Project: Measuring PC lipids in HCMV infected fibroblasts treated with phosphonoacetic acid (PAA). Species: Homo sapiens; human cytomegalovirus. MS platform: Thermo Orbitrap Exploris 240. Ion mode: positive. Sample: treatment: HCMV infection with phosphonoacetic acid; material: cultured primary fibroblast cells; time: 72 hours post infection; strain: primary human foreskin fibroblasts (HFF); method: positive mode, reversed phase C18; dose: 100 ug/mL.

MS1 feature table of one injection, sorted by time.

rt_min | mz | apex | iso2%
16.00 | 614.4833 | 6.4e4 | -
16.02 | 907.2596 | 7.7e4 | -
16.02 | 443.2195 | 7.2e4 | -
16.02 | 224.0869 | 7.1e4 | -
16.03 | 835.2397 | 9.4e4 | -
16.05 | 546.4513 | 1.5e5 | -
16.05 | 592.4570 | 7.3e4 | -
16.06 | 564.4256 | 8.7e4 | -
16.06 | 547.4184 | 7.8e4 | -
16.06 | 515.4237 | 7.4e4 | -
16.06 | 545.4390 | 6.5e4 | -
16.08 | 533.4393 | 8.5e4 | -
16.08 | 906.2595 | 7.4e4 | -
16.10 | 558.4512 | 7.3e4 | -
16.10 | 719.4365 | 6.6e4 | -
16.11 | 238.1025 | 1.0e5 | -
16.11 | 236.1726 | 7.1e4 | -
16.13 | 724.5336 | 8.2e4 | -
16.13 | 762.2187 | 7.1e4 | -
16.15 | 556.2549 | 6.6e4 | -
16.16 | 624.2360 | 1.1e5 | -
16.16 | 207.1857 | 1.1e5 | -
16.16 | 800.5945 | 7.3e4 | -
16.18 | 453.4779 | 7.3e4 | -
16.18 | 556.4418 | 7.2e4 | -
16.18 | 680.7028 | 6.4e4 | -
16.19 | 266.2227 | 6.2e4 | -
16.23 | 520.4360 | 6.5e4 | -
16.24 | 431.2378 | 6.9e4 | -
16.27 | 512.4153 | 6.2e4 | -
16.29 | 468.3890 | 9.3e4 | -
16.29 | 540.4469 | 6.8e4 | -
16.32 | 699.2557 | 9.4e4 | -
16.34 | 705.4208 | 9.7e4 | -
16.34 | 224.2009 | 6.2e4 | -
16.35 | 575.1748 | 8.0e4 | -
16.35 | 237.1961 | 7.8e4 | -
16.37 | 753.5682 | 1.0e5 | -
16.37 | 230.2114 | 6.9e4 | -
16.39 | 719.4362 | 8.9e4 | -
16.39 | 213.2043 | 7.5e4 | -
16.40 | 560.4307 | 1.9e5 | -
16.42 | 591.4360 | 7.8e4 | -
16.42 | 482.0206 | 7.5e4 | -
16.42 | 614.5348 | 7.1e4 | -
16.42 | 485.4671 | 6.7e4 | -
16.43 | 530.4201 | 8.4e4 | -
16.45 | 438.3788 | 9.7e4 | -
16.45 | 658.5103 | 7.0e4 | -
16.45 | 262.1519 | 6.8e4 | -
16.47 | 306.2904 | 7.7e4 | -
16.47 | 906.2593 | 7.3e4 | -
16.47 | 562.2817 | 6.6e4 | -
16.47 | 610.6247 | 6.6e4 | -
16.48 | 578.4411 | 8.5e4 | -
16.48 | 547.4183 | 7.5e4 | -
16.48 | 695.7216 | 6.3e4 | -
16.50 | 517.4464 | 1.1e5 | -
16.51 | 707.4910 | 7.6e4 | -
16.53 | 467.4934 | 9.3e4 | -
16.53 | 699.2556 | 7.3e4 | -
16.53 | 498.2433 | 6.9e4 | -
16.55 | 596.6086 | 9.1e4 | -
16.56 | 738.5498 | 7.3e4 | -
16.56 | 241.2219 | 6.5e4 | -
16.58 | 702.8634 | 7.2e4 | -
16.58 | 687.2020 | 6.8e4 | -
16.58 | 496.4200 | 6.4e4 | -
16.59 | 863.6509 | 8.9e4 | -
16.59 | 872.6512 | 8.1e4 | -
16.59 | 533.4027 | 6.5e4 | -
16.59 | 544.1374 | 6.3e4 | -
16.61 | 820.5212 | 1.1e5 | -
16.61 | 447.3465 | 7.4e4 | -
16.63 | 230.2115 | 1.0e5 | -
16.63 | 482.0207 | 7.6e4 | -
16.63 | 712.4862 | 6.9e4 | -
16.64 | 488.8723 | 8.3e4 | -
16.68 | 593.5977 | 1.1e5 | -
16.68 | 724.5336 | 7.8e4 | -
16.68 | 545.4392 | 6.4e4 | -
16.69 | 252.2070 | 8.1e4 | -
16.69 | 575.1749 | 7.3e4 | -
16.69 | 685.4353 | 6.6e4 | -
16.72 | 691.4052 | 6.7e4 | -
16.74 | 778.5892 | 1.0e5 | -
16.74 | 589.1906 | 8.1e4 | -
16.74 | 702.8633 | 7.6e4 | -
16.76 | 274.2741 | 1.2e5 | -
16.76 | 517.4463 | 1.1e5 | -
16.76 | 210.1853 | 6.9e4 | -
16.77 | 496.4202 | 7.1e4 | -
16.77 | 564.4255 | 6.6e4 | -
16.79 | 578.4411 | 8.7e4 | -
16.79 | 213.2042 | 8.3e4 | -
16.79 | 540.4466 | 8.1e4 | -
16.79 | 236.1728 | 6.5e4 | -
16.80 | 907.2590 | 7.1e4 | -
16.80 | 238.1671 | 6.7e4 | -
16.82 | 862.6474 | 9.6e4 | -
16.82 | 468.0052 | 8.9e4 | -
16.82 | 209.1648 | 6.5e4 | -
16.84 | 719.4359 | 1.1e5 | -
16.84 | 453.3669 | 9.7e4 | -
16.84 | 558.4514 | 8.7e4 | -
16.84 | 640.6626 | 6.4e4 | -
16.87 | 251.1641 | 8.0e4 | -
16.87 | 556.4415 | 6.7e4 | -
16.88 | 835.2395 | 1.0e5 | -
16.88 | 779.5931 | 6.7e4 | -
16.90 | 304.2288 | 8.1e4 | -
16.90 | 262.1518 | 7.0e4 | -
16.90 | 800.5940 | 6.2e4 | -
16.92 | 300.0722 | 8.6e4 | -
16.92 | 561.1596 | 8.6e4 | -
16.92 | 610.6245 | 8.2e4 | -
16.92 | 906.2594 | 7.2e4 | -
16.93 | 738.5492 | 6.5e4 | -
16.95 | 531.4622 | 7.0e4 | -
16.96 | 733.4514 | 8.4e4 | -
16.98 | 467.3824 | 7.6e4 | -
16.98 | 699.2551 | 7.6e4 | -
17.00 | 210.2046 | 2.7e5 | -
17.00 | 872.6505 | 1.1e5 | -
17.00 | 443.2194 | 8.0e4 | -
17.00 | 431.2377 | 7.5e4 | -
17.00 | 310.9127 | 6.7e4 | -
17.01 | 220.2060 | 8.0e4 | -
17.03 | 577.4209 | 1.1e5 | -
17.03 | 575.1748 | 9.0e4 | -
17.03 | 691.4050 | 8.7e4 | -
17.03 | 489.3128 | 7.6e4 | -
17.04 | 236.1726 | 8.6e4 | -
17.04 | 544.1374 | 7.8e4 | -
17.04 | 533.4031 | 6.8e4 | -
17.06 | 532.4358 | 2.5e5 | -
17.06 | 546.4515 | 1.5e5 | -
17.06 | 526.4309 | 1.3e5 | -
17.06 | 274.2740 | 1.1e5 | -
17.06 | 520.4358 | 1.0e5 | -
17.06 | 707.4909 | 9.0e4 | -
17.06 | 468.3890 | 7.2e4 | -
17.06 | 298.2112 | 7.0e4 | -
17.08 | 496.0363 | 7.4e4 | -
17.09 | 907.2593 | 7.5e4 | -
17.09 | 574.4462 | 7.2e4 | -
17.09 | 576.2968 | 6.2e4 | -
17.11 | 295.1902 | 6.6e4 | -
17.12 | 224.0869 | 6.3e4 | -
17.14 | 800.5941 | 6.3e4 | -
17.16 | 512.4153 | 8.6e4 | -
17.17 | 453.4779 | 8.9e4 | -
17.17 | 815.5852 | 7.4e4 | -
17.17 | 251.1640 | 6.7e4 | -
17.19 | 207.1856 | 9.3e4 | -
17.19 | 562.2813 | 8.3e4 | -
17.19 | 489.3124 | 7.9e4 | -
17.21 | 548.2659 | 7.1e4 | -
17.22 | 570.4575 | 1.1e5 | -
17.22 | 422.3266 | 1.0e5 | -
17.22 | 438.3785 | 8.1e4 | -
17.22 | 431.2379 | 6.1e4 | -
17.24 | 546.4149 | 1.9e5 | -
17.24 | 561.1590 | 8.9e4 | -
17.24 | 591.4810 | 7.2e4 | -
17.25 | 468.0053 | 8.8e4 | -
17.25 | 488.8722 | 6.6e4 | -
17.30 | 230.2113 | 8.7e4 | -
17.30 | 575.1751 | 8.0e4 | -
17.33 | 610.6244 | 6.5e4 | -
17.37 | 210.1852 | 8.6e4 | -
17.38 | 306.2903 | 7.4e4 | -
17.38 | 526.1716 | 6.5e4 | -
17.41 | 496.4198 | 9.2e4 | -
17.41 | 540.4468 | 8.0e4 | -
17.41 | 862.6475 | 7.8e4 | -
17.43 | 719.4363 | 1.0e5 | -
17.45 | 482.0208 | 6.2e4 | -
17.46 | 600.4666 | 6.3e4 | -
17.49 | 545.4393 | 9.2e4 | -
17.49 | 614.4831 | 8.7e4 | -
17.49 | 578.4413 | 7.2e4 | -
17.51 | 431.2374 | 9.2e4 | -
17.51 | 561.1591 | 7.0e4 | -
17.51 | 727.5054 | 6.9e4 | -
17.53 | 733.4516 | 7.5e4 | -
17.53 | 485.4675 | 7.3e4 | -
17.54 | 217.1070 | 6.2e4 | -
17.54 | 513.8419 | 6.2e4 | -
17.56 | 533.4030 | 7.2e4 | -
17.57 | 507.3872 | 2.9e5 | -
17.57 | 515.8911 | 6.7e4 | -
17.57 | 224.2009 | 6.5e4 | -
17.59 | 467.4934 | 1.1e5 | -
17.59 | 530.4199 | 7.4e4 | -
17.59 | 556.2547 | 7.2e4 | -
17.59 | 220.2061 | 7.0e4 | -
17.61 | 482.4047 | 1.3e5 | -
17.61 | 687.2011 | 9.3e4 | -
17.61 | 610.6245 | 7.3e4 | -
17.62 | 518.3835 | 1.2e5 | -
17.62 | 575.1751 | 7.9e4 | -
17.62 | 340.3486 | 6.7e4 | -
17.64 | 561.4338 | 9.9e4 | -
17.64 | 544.1373 | 8.4e4 | -
17.64 | 707.4910 | 8.3e4 | -
17.64 | 680.7028 | 6.1e4 | -
17.65 | 591.4363 | 1.1e5 | -
17.65 | 444.4046 | 1.0e5 | -
17.65 | 724.5338 | 9.7e4 | -
17.65 | 576.2972 | 7.2e4 | -
17.67 | 907.2606 | 7.7e4 | -
17.69 | 216.1958 | 1.2e5 | -
17.69 | 556.4415 | 7.3e4 | -
17.70 | 520.3995 | 1.4e5 | -
17.70 | 240.2322 | 9.4e4 | -
17.70 | 507.4232 | 8.1e4 | -
17.70 | 266.2226 | 8.1e4 | -
17.70 | 592.4568 | 7.3e4 | -
17.72 | 699.2556 | 7.8e4 | -
17.74 | 577.4207 | 8.6e4 | -
17.74 | 733.4518 | 8.1e4 | -
17.74 | 252.2071 | 6.3e4 | -
17.75 | 423.3258 | 1.2e5 | -
17.75 | 220.2060 | 6.5e4 | -
17.77 | 300.0722 | 8.4e4 | -
17.77 | 213.2042 | 7.8e4 | -
17.77 | 520.4362 | 7.7e4 | -
17.80 | 200.2009 | 6.0e5 | -
17.80 | 489.3128 | 9.2e4 | -
17.80 | 574.4463 | 9.0e4 | -
17.80 | 468.3892 | 7.9e4 | -
17.80 | 556.2550 | 7.3e4 | -
17.82 | 872.6508 | 1.2e5 | -
17.82 | 778.5894 | 1.1e5 | -
17.82 | 227.2063 | 7.8e4 | -
17.82 | 447.3471 | 6.7e4 | -
17.83 | 562.2815 | 6.6e4 | -
17.83 | 217.1071 | 6.2e4 | -
17.85 | 467.3826 | 7.9e4 | -
17.86 | 251.1642 | 8.9e4 | -
17.86 | 241.2217 | 7.0e4 | -
17.88 | 800.5944 | 6.9e4 | -
17.88 | 596.6087 | 6.5e4 | -
17.90 | 547.4184 | 8.5e4 | -
17.90 | 906.2592 | 7.3e4 | -
17.91 | 687.2015 | 6.8e4 | -
17.93 | 318.2444 | 9.6e4 | -
17.93 | 530.4202 | 7.1e4 | -
17.93 | 584.4733 | 6.7e4 | -
17.94 | 211.1936 | 1.1e5 | -
17.94 | 512.4154 | 7.9e4 | -
17.94 | 352.8975 | 7.5e4 | -
17.94 | 304.2287 | 7.4e4 | -
17.96 | 726.5021 | 1.1e5 | -
17.96 | 712.4863 | 8.2e4 | -
17.96 | 238.1025 | 8.0e4 | -
17.98 | 239.2248 | 1.7e5 | -
17.98 | 566.5701 | 1.5e5 | -
17.98 | 738.5492 | 8.2e4 | -
17.98 | 230.2114 | 8.1e4 | -
17.98 | 306.2904 | 6.9e4 | -
17.99 | 419.3156 | 1.0e5 | -
18.01 | 614.4832 | 8.9e4 | -
18.02 | 207.1856 | 9.6e4 | -
18.02 | 719.4363 | 8.1e4 | -
18.02 | 578.4414 | 7.9e4 | -
18.02 | 540.4468 | 6.1e4 | -
18.06 | 559.4933 | 9.6e4 | -
18.06 | 496.4199 | 8.8e4 | -
18.06 | 520.4358 | 7.4e4 | -
18.06 | 258.2704 | 6.5e4 | -
18.07 | 508.3892 | 6.4e4 | -
18.07 | 835.2388 | 6.3e4 | -
18.09 | 815.5847 | 8.6e4 | -
18.09 | 236.1726 | 7.3e4 | -
18.09 | 468.3888 | 7.0e4 | -
18.10 | 820.5215 | 1.5e5 | -
18.10 | 804.6054 | 7.1e4 | -
18.10 | 517.4466 | 6.6e4 | -
18.14 | 225.2092 | 1.7e5 | -
18.14 | 210.1853 | 7.7e4 | -
18.14 | 448.3414 | 6.4e4 | -
18.17 | 489.3128 | 8.7e4 | -
18.18 | 266.2226 | 9.8e4 | -
18.20 | 862.6475 | 1.2e5 | -
18.20 | 738.5493 | 7.3e4 | -
18.20 | 526.1713 | 6.9e4 | -
18.20 | 220.2060 | 6.4e4 | -
18.23 | 240.2322 | 9.4e4 | -
18.23 | 298.2112 | 7.2e4 | -
18.23 | 540.4469 | 6.1e4 | -
18.25 | 510.0521 | 9.7e4 | -
18.25 | 379.9164 | 7.1e4 | -
18.27 | 658.5101 | 7.1e4 | -
18.27 | 517.4464 | 7.1e4 | -
18.28 | 533.4391 | 9.9e4 | -
18.28 | 468.3891 | 7.8e4 | -
18.28 | 578.4416 | 7.5e4 | -
18.28 | 575.1752 | 7.4e4 | -
18.28 | 467.3826 | 7.3e4 | -
18.30 | 447.3465 | 8.4e4 | -
18.30 | 687.2013 | 6.7e4 | -
18.30 | 209.1648 | 6.7e4 | -
18.30 | 251.1642 | 6.2e4 | -
18.33 | 227.2063 | 6.7e4 | -
18.35 | 533.4026 | 6.7e4 | -
18.36 | 300.0723 | 7.8e4 | -
18.36 | 548.3861 | 6.9e4 | -
18.38 | 237.1961 | 8.6e4 | -
18.39 | 906.2598 | 8.5e4 | -
18.39 | 550.2597 | 6.4e4 | -
18.41 | 252.2071 | 8.9e4 | -
18.43 | 221.1172 | 9.4e4 | -
18.43 | 234.1852 | 7.1e4 | -
18.43 | 485.4675 | 7.0e4 | -
18.43 | 644.4945 | 6.7e4 | -
18.43 | 863.6508 | 6.7e4 | -
18.44 | 556.4414 | 8.4e4 | -
18.44 | 422.3266 | 7.8e4 | -
18.44 | 804.6044 | 6.7e4 | -
18.46 | 815.5855 | 8.9e4 | -
18.46 | 835.2390 | 8.7e4 | -
18.46 | 298.2111 | 7.0e4 | -
18.47 | 448.3419 | 8.4e4 | -
18.47 | 578.4412 | 6.7e4 | -
18.49 | 724.5336 | 8.8e4 | -
18.49 | 230.2115 | 6.4e4 | -
18.49 | 262.0503 | 6.2e4 | -
18.54 | 304.2288 | 7.1e4 | -
18.55 | 352.8975 | 9.1e4 | -
18.60 | 733.4522 | 7.7e4 | -
18.62 | 707.4912 | 8.6e4 | -
18.62 | 533.4028 | 7.1e4 | -
18.62 | 236.1725 | 6.4e4 | -
18.63 | 611.1852 | 9.7e4 | -
18.63 | 526.1717 | 6.7e4 | -
18.67 | 558.4516 | 1.0e5 | -
18.67 | 468.3892 | 9.8e4 | -
18.67 | 207.1856 | 9.7e4 | -
18.67 | 699.2561 | 8.3e4 | -
18.67 | 298.2111 | 7.2e4 | -
18.68 | 719.4367 | 1.0e5 | -
18.71 | 680.7024 | 8.4e4 | -
18.71 | 210.1852 | 8.1e4 | -
18.71 | 234.1853 | 6.5e4 | -
18.73 | 610.6243 | 8.1e4 | -
18.73 | 624.2359 | 7.8e4 | -
18.73 | 252.2070 | 7.1e4 | -
18.73 | 227.2063 | 7.0e4 | -
18.75 | 306.2903 | 8.0e4 | -
18.78 | 216.1958 | 1.0e5 | -
18.78 | 520.4357 | 9.2e4 | -
18.78 | 712.4864 | 8.5e4 | -
18.78 | 862.6467 | 8.4e4 | -
18.80 | 312.3260 | 8.4e4 | -
18.80 | 223.1806 | 7.4e4 | -
18.81 | 471.7958 | 6.4e4 | -
18.83 | 521.7724 | 8.7e4 | -
18.83 | 221.1172 | 7.7e4 | -
18.83 | 540.4469 | 7.3e4 | -
18.84 | 596.6084 | 9.5e4 | -
18.84 | 872.6510 | 9.0e4 | -
18.84 | 444.4048 | 8.9e4 | -
18.84 | 550.2593 | 7.3e4 | -
18.86 | 468.3889 | 8.7e4 | -
18.86 | 476.3732 | 8.2e4 | -
18.86 | 266.2227 | 8.2e4 | -
18.89 | 251.1640 | 6.2e4 | -
18.91 | 738.5492 | 9.7e4 | -
18.91 | 700.2531 | 8.1e4 | -
18.94 | 575.1751 | 7.2e4 | -
18.97 | 906.2594 | 7.8e4 | -
18.99 | 515.4241 | 6.2e4 | -
19.00 | 363.9440 | 7.9e4 | -
19.00 | 234.1852 | 6.6e4 | -
19.04 | 289.2097 | 2.3e5 | -
19.04 | 691.4055 | 8.7e4 | -
19.05 | 591.4815 | 7.9e4 | -
19.08 | 556.4416 | 9.5e4 | -
19.08 | 862.6472 | 7.5e4 | -
19.08 | 556.2547 | 6.8e4 | -
19.10 | 871.6475 | 1.5e5 | -
19.10 | 835.2395 | 7.9e4 | -
19.10 | 584.4730 | 6.5e4 | -
19.10 | 685.4354 | 6.3e4 | -
19.12 | 467.3827 | 9.5e4 | -
19.12 | 437.3458 | 6.4e4 | -
19.13 | 206.1903 | 1.2e5 | -
19.13 | 491.3930 | 6.2e4 | -
19.15 | 558.4514 | 8.4e4 | -
19.15 | 596.6084 | 6.9e4 | -
19.18 | 298.2113 | 7.2e4 | -
19.20 | 210.1852 | 6.2e4 | -
19.23 | 467.4935 | 1.0e5 | -
19.24 | 593.5977 | 9.2e4 | -
19.28 | 220.2060 | 6.9e4 | -
19.28 | 584.4728 | 6.7e4 | -
19.29 | 444.4047 | 1.0e5 | -
19.29 | 680.7026 | 7.8e4 | -
